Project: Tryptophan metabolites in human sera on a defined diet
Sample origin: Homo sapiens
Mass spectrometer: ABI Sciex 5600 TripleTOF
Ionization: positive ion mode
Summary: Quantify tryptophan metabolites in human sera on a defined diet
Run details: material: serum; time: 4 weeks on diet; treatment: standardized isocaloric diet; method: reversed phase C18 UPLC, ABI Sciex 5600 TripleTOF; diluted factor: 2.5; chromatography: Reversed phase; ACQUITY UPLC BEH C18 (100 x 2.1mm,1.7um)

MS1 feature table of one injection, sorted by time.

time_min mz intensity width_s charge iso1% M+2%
2.72 145.943 5.1e2 30 - - -
2.72 136.074 5.1e2 44 - - -
2.72 218.010 3.8e2 7 - - -
2.72 167.087 3.7e2 9 - - -
2.72 139.087 3.0e2 12 - - -
2.72 175.994 2.9e2 14 - - -
2.72 219.197 2.7e2 39 - - -
2.72 146.130 2.2e2 18 - - -
2.72 121.074 2.2e2 12 - - -
2.72 341.129 1.9e2 25 - - -
2.72 284.050 1.9e2 18 - - -
2.72 171.094 1.8e2 14 - - -
2.72 142.979 1.7e2 18 - - -
2.72 281.080 1.5e2 14 - - -
2.72 202.971 1.5e2 28 - - -
2.72 135.957 1.3e2 18 - - -
2.72 86.103 1.3e2 51 - - -
2.72 73.950 1.2e2 32 - - -
2.72 274.043 1.2e2 9 - - -
2.72 132.077 9.7e1 37 - - -
2.72 104.079 9.5e1 53 - - -
2.72 170.096 9.1e1 25 - - -
2.72 135.938 7.7e1 37 - - -
2.72 158.169 6.5e1 21 - - -
2.72 184.903 6.0e1 14 - - -
2.72 182.980 6.0e1 32 - - -
2.72 102.063 5.2e1 37 - - -
2.72 196.118 5.1e1 18 - - -
2.72 115.950 4.9e1 28 - - -
2.72 99.089 4.4e1 23 - - -
2.72 188.076 3.9e1 21 - - -
2.76 169.114 5.3e2 9 - - -
2.76 59.052 1.6e2 39 - - -
2.76 173.145 1.3e2 9 - - -
2.76 122.068 7.3e1 21 - - -
2.76 358.241 6.5e1 39 - - -
2.76 229.173 4.3e1 14 - - -
2.80 194.136 4.6e2 11 - - -
2.80 98.969 4.0e2 32 - - -
2.80 159.978 3.0e2 32 - - -
2.80 123.064 3.0e2 37 - - -
2.80 157.981 3.0e2 18 - - -
2.80 156.981 2.4e2 55 - - -
2.80 144.114 2.3e2 11 - - -
2.80 145.062 2.3e2 44 - - -
2.80 205.107 2.2e2 34 - - -
2.80 153.142 1.8e2 16 - - -
2.80 133.941 1.8e2 34 - - -
2.80 161.025 1.7e2 16 - - -
2.80 253.207 1.6e2 11 - - -
2.80 392.333 1.5e2 25 - - -
2.80 111.091 1.4e2 18 - - -
2.80 108.054 1.4e2 9 - - -
2.80 129.065 1.3e2 51 - - -
2.80 193.141 1.3e2 62 - - -
2.80 373.142 1.3e2 21 - - -
2.80 163.956 1.3e2 14 - - -
2.80 170.100 1.1e2 16 - - -
2.80 186.164 1.1e2 18 - - -
2.80 181.115 9.4e1 18 - - -
2.80 162.011 8.4e1 23 - - -
2.80 186.130 8.3e1 23 - - -
2.80 119.097 7.2e1 67 - - -
2.80 103.965 6.7e1 37 - - -
2.80 221.178 6.6e1 14 - - -
2.80 141.083 6.5e1 16 - - -
2.80 111.125 6.2e1 37 - - -
2.80 202.126 5.5e1 18 - - -
2.80 130.020 5.1e1 41 - - -
2.84 204.028 6.5e2 9 - - -
2.84 169.034 5.9e2 7 - - -
2.84 198.144 5.6e2 18 - - -
2.84 156.001 4.1e2 9 - - -
2.84 127.084 3.9e2 7 - - -
2.84 116.985 4.5e1 41 - - -
2.88 53.016 3.2e2 18 - - -
2.88 173.096 2.7e2 18 - - -
2.88 143.048 2.6e2 30 - - -
2.88 200.094 2.4e2 18 - - -
2.88 125.078 1.6e2 18 - - -
2.88 139.017 1.0e2 23 - - -
2.88 90.514 8.8e1 37 - - -
2.88 82.019 6.9e1 18 - - -
2.92 61.043 3.8e2 44 - - -
2.92 55.012 2.1e2 23 - - -
2.92 55.937 2.0e2 44 - - -
2.92 171.014 9.6e1 48 - - -
2.92 135.093 6.8e1 21 - - -
2.95 391.329 4.5e2 16 - - -
2.95 195.934 4.1e2 9 - - -
2.95 313.174 3.9e2 16 - - -
2.95 465.496 3.6e2 21 - - -
2.95 335.162 3.5e2 14 - - -
2.95 149.037 2.7e2 44 - - -
2.95 145.968 2.3e2 46 - - -
2.95 155.097 2.0e2 18 - - -
2.95 156.117 1.8e2 9 - - -
2.95 169.212 1.5e2 30 - - -
2.95 372.146 1.5e2 14 - - -
2.95 90.954 1.3e2 21 - - -
2.95 211.167 1.3e2 28 - - -
2.95 270.308 1.3e2 30 - - -
2.95 224.093 1.3e2 14 - - -
2.95 179.123 1.2e2 7 - - -
2.95 351.345 1.1e2 18 - - -
2.95 155.194 1.1e2 34 - - -
2.95 95.093 1.0e2 51 - - -
2.95 115.096 9.9e1 53 - - -
2.95 118.949 9.7e1 41 - - -
2.95 184.117 9.0e1 39 - - -
2.95 113.142 8.7e1 32 - - -
2.95 134.085 7.3e1 18 - - -
2.99 98.991 2.2e2 18 - - -
3.07 117.067 5.1e2 12 - - -
3.07 316.212 1.8e2 18 - - -
3.07 297.114 5.3e1 18 - - -
3.11 149.073 5.7e2 9 - - -
3.11 130.098 4.5e2 9 - - -
3.11 113.068 2.9e2 12 - - -
3.11 161.027 2.6e2 11 - - -
3.11 128.081 2.5e2 18 - - -
3.11 83.055 2.4e2 16 - - -
3.11 371.144 2.3e2 16 - - -
3.11 84.087 2.3e2 11 - - -
3.11 117.969 2.1e2 11 - - -
3.11 137.076 2.0e2 14 - - -
3.11 153.106 1.9e2 11 - - -
3.11 135.056 1.9e2 16 - - -
3.11 212.997 1.9e2 14 - - -
3.11 271.291 1.8e2 34 - - -
3.11 94.973 1.8e2 18 - - -
3.11 239.263 1.7e2 16 - - -
3.11 102.100 1.7e2 11 - - -
3.11 327.117 1.7e2 11 - - -
3.11 113.044 1.6e2 48 - - -
3.11 140.084 1.5e2 21 - - -
3.11 383.337 1.4e2 28 - - -
3.11 101.973 1.4e2 23 - - -
3.11 87.950 1.4e2 16 - - -
3.11 109.111 1.4e2 55 - - -
3.11 157.112 1.3e2 14 - - -
3.11 121.110 1.2e2 23 - - -
3.11 184.112 1.0e2 21 - - -
3.11 139.052 8.7e1 25 - - -
3.11 219.130 8.2e1 25 - - -
3.11 135.129 6.5e1 16 - - -
3.11 243.909 5.8e1 51 - - -
3.11 79.060 5.0e1 28 - - -
3.15 183.084 6.3e1 14 - - -
3.18 187.112 5.5e2 9 - - -
3.18 182.098 2.8e2 7 - - -
3.18 121.075 1.9e2 23 - - -
3.18 180.081 1.3e2 7 - - -
3.18 115.048 5.6e1 16 - - -
3.22 213.095 9.3e2 7 - - -
3.22 185.100 8.6e2 18 - - -
3.22 109.074 3.6e2 16 - - -
3.22 127.086 3.1e2 11 - - -
3.22 173.096 3.0e2 9 - - -
3.22 81.075 1.9e2 9 - - -
3.22 112.085 1.2e2 9 - - -
3.22 175.133 7.3e1 21 - - -
3.22 372.142 6.8e1 14 - - -
3.22 85.035 5.9e1 74 - - -
3.22 158.169 5.7e1 14 - - -
3.22 100.940 4.7e1 23 - - -
3.26 197.149 4.4e2 18 - - -
3.26 121.038 4.2e2 11 - - -
3.30 131.129 6.8e1 14 - - -
3.38 203.112 5.9e2 9 - - -
3.38 139.088 5.7e2 14 - - -
3.38 167.086 3.7e2 25 - - -
3.38 243.109 3.7e2 11 - - -
3.38 157.098 3.5e2 14 - - -
3.38 274.045 2.1e2 16 - - -
3.38 141.104 1.4e2 23 - - -
3.38 111.089 1.3e2 14 - - -
3.38 97.072 1.1e2 44 - - -
3.38 64.002 9.6e1 55 - - -
3.38 93.077 9.6e1 18 - - -
3.41 79.027 9.5e2 23 1 4 -
3.41 210.945 6.7e2 9 - - -
3.41 158.133 5.7e2 7 - - -
3.41 118.096 5.6e2 46 - - -
3.41 177.965 4.0e2 9 - - -
3.41 170.098 3.4e2 14 - - -
3.41 465.496 3.3e2 11 - - -
3.41 219.197 3.1e2 18 - - -
3.41 111.053 2.7e2 14 - - -
3.41 384.347 2.6e2 14 - - -
3.41 101.068 2.6e2 11 - - -
3.41 127.050 2.4e2 11 - - -
3.41 270.920 2.3e2 11 - - -
3.41 136.934 1.9e2 16 - - -
3.41 351.342 1.9e2 11 - - -
3.41 220.204 1.8e2 21 - - -
3.41 270.309 1.7e2 14 - - -
3.41 144.080 1.7e2 11 - - -
3.41 234.116 1.6e2 18 - - -
3.41 197.935 1.6e2 21 - - -
